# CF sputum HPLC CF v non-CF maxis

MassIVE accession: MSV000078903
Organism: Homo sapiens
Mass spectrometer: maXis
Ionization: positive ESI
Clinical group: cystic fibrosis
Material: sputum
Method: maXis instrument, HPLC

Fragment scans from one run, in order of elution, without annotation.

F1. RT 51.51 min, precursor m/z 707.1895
| m/z | rel. int. |
|---|---|
| 184.0739 | 100 |
| 223.0616 | 32 |
| 224.0635 | 19 |
| 225.0609 | 17 |
| 281.0449 | 12 |
| 301.0601 | 12 |
| 343.0192 | 12 |
| 355.0726 | 16 |
| 356.0701 | 36 |
| 357.0676 | 31 |
| 358.0689 | 16 |
| 359.0236 | 14 |
| 373.1017 | 14 |
| 430.0893 | 17 |

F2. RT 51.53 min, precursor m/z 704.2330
| m/z | rel. int. |
|---|---|
| 149.0433 | 10 |
| 184.0729 | 100 |
| 223.0641 | 33 |
| 297.0810 | 12 |
| 299.0623 | 11 |
| 339.2917 | 15 |
| 355.0703 | 36 |
| 356.0703 | 24 |
| 357.0696 | 16 |
| 359.0316 | 19 |
| 360.0278 | 10 |
| 371.1023 | 18 |
| 429.0908 | 14 |
| 445.1210 | 9 |

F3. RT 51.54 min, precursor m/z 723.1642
| m/z | rel. int. |
|---|---|
| 146.9812 | 7 |
| 184.0740 | 100 |
| 184.1086 | 4 |
| 186.0804 | 5 |
| 216.9177 | 6 |
| 226.9483 | 6 |
| 264.2695 | 4 |
| 337.2761 | 10 |
| 387.2945 | 4 |
| 434.8716 | 5 |
| 440.1154 | 4 |
| 664.4671 | 5 |
| 665.4781 | 7 |
| 666.4802 | 6 |

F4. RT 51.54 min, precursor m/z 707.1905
| m/z | rel. int. |
|---|---|
| 184.0724 | 100 |
| 185.0751 | 22 |
| 224.0669 | 21 |
| 297.0800 | 18 |
| 299.0674 | 25 |
| 342.0175 | 32 |
| 355.0656 | 44 |
| 356.0688 | 41 |
| 357.0727 | 41 |
| 358.0680 | 32 |
| 361.0193 | 37 |
| 371.0971 | 17 |
| 373.0970 | 16 |
| 431.0938 | 24 |

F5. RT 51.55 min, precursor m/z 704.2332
| m/z | rel. int. |
|---|---|
| 184.0741 | 100 |
| 185.0781 | 9 |
| 223.0646 | 18 |
| 299.0644 | 11 |
| 300.0627 | 11 |
| 339.2868 | 18 |
| 341.0175 | 9 |
| 355.0696 | 36 |
| 356.0696 | 37 |
| 357.0716 | 12 |
| 359.0280 | 18 |
| 371.1004 | 15 |
| 429.0892 | 16 |
| 430.0962 | 11 |

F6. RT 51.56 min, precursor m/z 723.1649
| m/z | rel. int. |
|---|---|
| 124.9992 | 7 |
| 164.0045 | 17 |
| 177.1651 | 9 |
| 184.0734 | 100 |
| 185.0739 | 13 |
| 226.9526 | 6 |
| 264.2765 | 7 |
| 318.2801 | 7 |
| 337.2708 | 20 |
| 374.3753 | 7 |
| 429.9315 | 8 |
| 482.3621 | 6 |
| 542.4908 | 8 |
| 570.7756 | 7 |

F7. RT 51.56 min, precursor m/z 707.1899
| m/z | rel. int. |
|---|---|
| 184.0740 | 100 |
| 185.0779 | 19 |
| 223.0624 | 12 |
| 297.0831 | 11 |
| 298.0875 | 13 |
| 300.0541 | 11 |
| 341.0113 | 17 |
| 355.0727 | 27 |
| 356.0697 | 25 |
| 357.0629 | 15 |
| 360.0316 | 13 |
| 361.0239 | 11 |
| 374.0947 | 15 |
| 447.1335 | 11 |

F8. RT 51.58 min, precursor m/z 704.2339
| m/z | rel. int. |
|---|---|
| 184.0744 | 100 |
| 185.0768 | 10 |
| 223.0627 | 28 |
| 224.0681 | 9 |
| 297.0832 | 15 |
| 299.0635 | 14 |
| 339.2888 | 25 |
| 355.0710 | 33 |
| 356.0720 | 33 |
| 357.0663 | 10 |
| 359.0298 | 16 |
| 371.1017 | 29 |
| 372.0994 | 10 |
| 429.0928 | 18 |

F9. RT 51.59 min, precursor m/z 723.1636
| m/z | rel. int. |
|---|---|
| 68.9725 | 7 |
| 125.0071 | 7 |
| 164.0057 | 6 |
| 184.0729 | 100 |
| 185.0744 | 25 |
| 191.9956 | 6 |
| 279.2616 | 5 |
| 352.9120 | 6 |
| 383.9255 | 6 |
| 423.2304 | 7 |
| 445.8860 | 6 |
| 587.3620 | 7 |
| 590.7638 | 5 |
| 681.4933 | 6 |

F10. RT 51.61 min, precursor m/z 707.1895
| m/z | rel. int. |
|---|---|
| 184.0744 | 100 |
| 185.0746 | 24 |
| 225.0686 | 15 |
| 226.9486 | 24 |
| 299.0595 | 27 |
| 301.0631 | 22 |
| 339.2888 | 16 |
| 355.0670 | 19 |
| 356.0726 | 30 |
| 357.0701 | 28 |
| 359.0210 | 16 |
| 372.1047 | 18 |
| 373.1074 | 18 |
| 431.0851 | 29 |

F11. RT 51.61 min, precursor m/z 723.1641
| m/z | rel. int. |
|---|---|
| 107.9704 | 5 |
| 127.1411 | 5 |
| 150.1369 | 6 |
| 164.0080 | 8 |
| 184.0737 | 100 |
| 185.0803 | 11 |
| 186.0805 | 7 |
| 199.1798 | 6 |
| 284.1782 | 6 |
| 337.2684 | 7 |
| 386.2444 | 6 |
| 497.2203 | 6 |
| 540.4745 | 8 |
| 715.4991 | 5 |

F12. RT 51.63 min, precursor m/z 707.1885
| m/z | rel. int. |
|---|---|
| 184.0736 | 100 |
| 225.0686 | 13 |
| 287.0063 | 13 |
| 299.0661 | 15 |
| 342.0196 | 15 |
| 355.0710 | 23 |
| 356.0699 | 25 |
| 357.0641 | 33 |
| 358.0747 | 22 |
| 360.0313 | 13 |
| 361.0274 | 16 |
| 373.1027 | 24 |
| 429.0804 | 14 |
| 431.0817 | 20 |

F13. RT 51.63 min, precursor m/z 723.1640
| m/z | rel. int. |
|---|---|
| 138.0519 | 8 |
| 164.0108 | 16 |
| 184.0745 | 100 |
| 184.2247 | 8 |
| 185.0750 | 11 |
| 220.9330 | 9 |
| 337.2794 | 12 |
| 339.2905 | 8 |
| 390.2621 | 8 |
| 463.0074 | 9 |
| 541.4940 | 8 |
| 664.4912 | 20 |
| 683.4637 | 8 |
| 720.6135 | 11 |

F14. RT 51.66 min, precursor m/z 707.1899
| m/z | rel. int. |
|---|---|
| 184.0718 | 100 |
| 185.0755 | 35 |
| 186.0778 | 19 |
| 223.0612 | 33 |
| 299.0567 | 16 |
| 300.0642 | 25 |
| 355.0712 | 22 |
| 357.0685 | 33 |
| 359.0298 | 15 |
| 360.0262 | 20 |
| 371.0969 | 15 |
| 372.0974 | 15 |
| 373.0961 | 26 |
| 430.0832 | 17 |

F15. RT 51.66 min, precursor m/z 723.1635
| m/z | rel. int. |
|---|---|
| 164.0101 | 6 |
| 184.0742 | 100 |
| 186.0766 | 8 |
| 204.0919 | 6 |
| 214.1595 | 8 |
| 226.9538 | 8 |
| 298.9235 | 7 |
| 300.8722 | 6 |
| 337.2764 | 15 |
| 339.2869 | 7 |
| 422.8664 | 8 |
| 495.1964 | 6 |
| 666.4881 | 8 |
| 720.6008 | 7 |

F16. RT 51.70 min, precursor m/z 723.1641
| m/z | rel. int. |
|---|---|
| 125.0014 | 8 |
| 155.0807 | 8 |
| 164.0112 | 9 |
| 184.0734 | 100 |
| 185.0726 | 20 |
| 186.0788 | 8 |
| 239.2375 | 9 |
| 275.2014 | 8 |
| 307.2962 | 8 |
| 336.2688 | 8 |
| 337.1078 | 13 |
| 337.2723 | 15 |
| 398.0020 | 8 |
| 473.8333 | 9 |

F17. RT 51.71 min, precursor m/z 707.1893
| m/z | rel. int. |
|---|---|
| 184.0735 | 100 |
| 185.0761 | 58 |
| 223.0638 | 37 |
| 226.0444 | 28 |
| 226.9508 | 44 |
| 282.0507 | 29 |
| 287.0160 | 27 |
| 341.0139 | 25 |
| 355.0766 | 28 |
| 356.0733 | 39 |
| 357.0596 | 45 |
| 359.0260 | 29 |
| 361.0285 | 45 |
| 372.1038 | 25 |

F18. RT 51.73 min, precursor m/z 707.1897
| m/z | rel. int. |
|---|---|
| 184.0767 | 100 |
| 223.0669 | 27 |
| 301.0594 | 29 |
| 341.3003 | 17 |
| 355.0693 | 46 |
| 356.0752 | 25 |
| 357.0701 | 76 |
| 358.0714 | 22 |
| 373.0972 | 24 |
| 429.0910 | 37 |
| 430.0805 | 24 |
| 433.0822 | 18 |
| 448.1137 | 27 |
| 505.1069 | 24 |

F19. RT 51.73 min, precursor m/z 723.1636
| m/z | rel. int. |
|---|---|
| 90.9751 | 6 |
| 120.9690 | 7 |
| 158.9655 | 6 |
| 164.0096 | 6 |
| 184.0739 | 100 |
| 185.0796 | 10 |
| 306.2834 | 7 |
| 337.2703 | 11 |
| 339.2869 | 7 |
| 386.9191 | 8 |
| 540.4824 | 7 |
| 561.4993 | 7 |
| 664.4796 | 12 |
| 667.4823 | 7 |

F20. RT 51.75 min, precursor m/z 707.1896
| m/z | rel. int. |
|---|---|
| 132.0682 | 12 |
| 184.0737 | 100 |
| 185.0783 | 25 |
| 223.0611 | 20 |
| 256.1215 | 16 |
| 283.0466 | 19 |
| 299.0639 | 24 |
| 300.0675 | 15 |
| 301.0605 | 16 |
| 355.0635 | 32 |
| 356.0635 | 24 |
| 357.0676 | 32 |
| 366.2837 | 16 |
| 371.1170 | 21 |

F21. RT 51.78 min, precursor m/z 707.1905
| m/z | rel. int. |
|---|---|
| 165.9607 | 15 |
| 167.0510 | 13 |
| 184.0746 | 100 |
| 223.0612 | 38 |
| 224.0602 | 13 |
| 281.0477 | 17 |
| 299.0593 | 26 |
| 339.2890 | 13 |
| 355.0674 | 26 |
| 356.0686 | 19 |
| 359.0355 | 16 |
| 371.0967 | 18 |
| 430.0855 | 13 |
| 450.8747 | 15 |

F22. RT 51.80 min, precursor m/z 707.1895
| m/z | rel. int. |
|---|---|
| 184.0729 | 100 |
| 207.0364 | 23 |
| 225.0552 | 24 |
| 281.0546 | 26 |
| 283.0446 | 21 |
| 285.0143 | 16 |
| 288.9155 | 16 |
| 297.0842 | 19 |
| 340.2997 | 26 |
| 355.0738 | 32 |
| 373.0968 | 19 |
| 430.0864 | 17 |
| 431.0879 | 23 |
| 662.1001 | 19 |

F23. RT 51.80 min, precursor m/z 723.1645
| m/z | rel. int. |
|---|---|
| 125.0071 | 8 |
| 133.0915 | 11 |
| 158.9671 | 17 |
| 166.0657 | 9 |
| 184.0738 | 100 |
| 185.0792 | 10 |
| 226.9449 | 8 |
| 239.2438 | 9 |
| 261.1219 | 11 |
| 308.1612 | 8 |
| 337.2716 | 8 |
| 392.2875 | 8 |
| 543.4982 | 6 |
| 721.5811 | 7 |

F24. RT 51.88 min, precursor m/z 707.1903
| m/z | rel. int. |
|---|---|
| 184.0743 | 100 |
| 185.0741 | 26 |
| 223.0621 | 25 |
| 225.0413 | 18 |
| 284.0476 | 17 |
| 297.0919 | 19 |
| 299.0674 | 22 |
| 301.0572 | 24 |
| 355.0700 | 28 |
| 357.0653 | 43 |
| 358.0670 | 49 |
| 360.0299 | 27 |
| 373.0994 | 24 |
| 643.0148 | 18 |

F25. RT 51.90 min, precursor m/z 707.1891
| m/z | rel. int. |
|---|---|
| 158.9645 | 26 |
| 184.0759 | 100 |
| 223.0664 | 37 |
| 285.0100 | 38 |
| 300.0667 | 23 |
| 355.0687 | 38 |
| 356.0748 | 26 |
| 357.0724 | 51 |
| 359.0222 | 22 |
| 371.1062 | 36 |
| 373.0955 | 31 |
| 381.0327 | 24 |
| 431.0915 | 39 |
| 433.0924 | 37 |

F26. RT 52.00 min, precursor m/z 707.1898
| m/z | rel. int. |
|---|---|
| 137.1261 | 18 |
| 184.0744 | 100 |
| 185.0742 | 53 |
| 223.0635 | 31 |
| 224.0675 | 19 |
| 299.0763 | 35 |
| 324.1484 | 23 |
| 356.0695 | 44 |
| 357.0703 | 33 |
| 359.0250 | 19 |
| 360.0367 | 22 |
| 372.0993 | 21 |
| 373.1068 | 20 |
| 444.2373 | 19 |

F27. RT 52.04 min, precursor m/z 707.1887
| m/z | rel. int. |
|---|---|
| 184.0729 | 100 |
| 186.0754 | 17 |
| 204.0846 | 18 |
| 223.0574 | 44 |
| 279.0304 | 17 |
| 282.0573 | 20 |
| 291.9048 | 17 |
| 298.0809 | 27 |
| 355.0761 | 39 |
| 356.0666 | 27 |
| 357.0697 | 33 |
| 358.0621 | 23 |
| 372.0964 | 27 |
| 431.0823 | 19 |

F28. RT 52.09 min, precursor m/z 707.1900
| m/z | rel. int. |
|---|---|
| 184.0715 | 100 |
| 185.0719 | 11 |
| 204.0918 | 11 |
| 213.9936 | 11 |
| 224.0645 | 16 |
| 225.0696 | 10 |
| 249.9169 | 13 |
| 283.0485 | 15 |
| 341.3148 | 11 |
| 356.0692 | 27 |
| 402.0377 | 11 |
| 405.3291 | 12 |
| 431.0781 | 17 |
| 447.1396 | 12 |

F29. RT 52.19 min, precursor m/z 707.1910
| m/z | rel. int. |
|---|---|
| 146.9770 | 22 |
| 184.0737 | 100 |
| 185.0755 | 24 |
| 216.9234 | 33 |
| 299.0641 | 23 |
| 312.8832 | 24 |
| 355.0709 | 42 |
| 356.0698 | 46 |
| 357.0610 | 49 |
| 358.0719 | 42 |
| 359.0632 | 23 |
| 360.0359 | 22 |
| 372.1049 | 36 |
| 373.0964 | 39 |
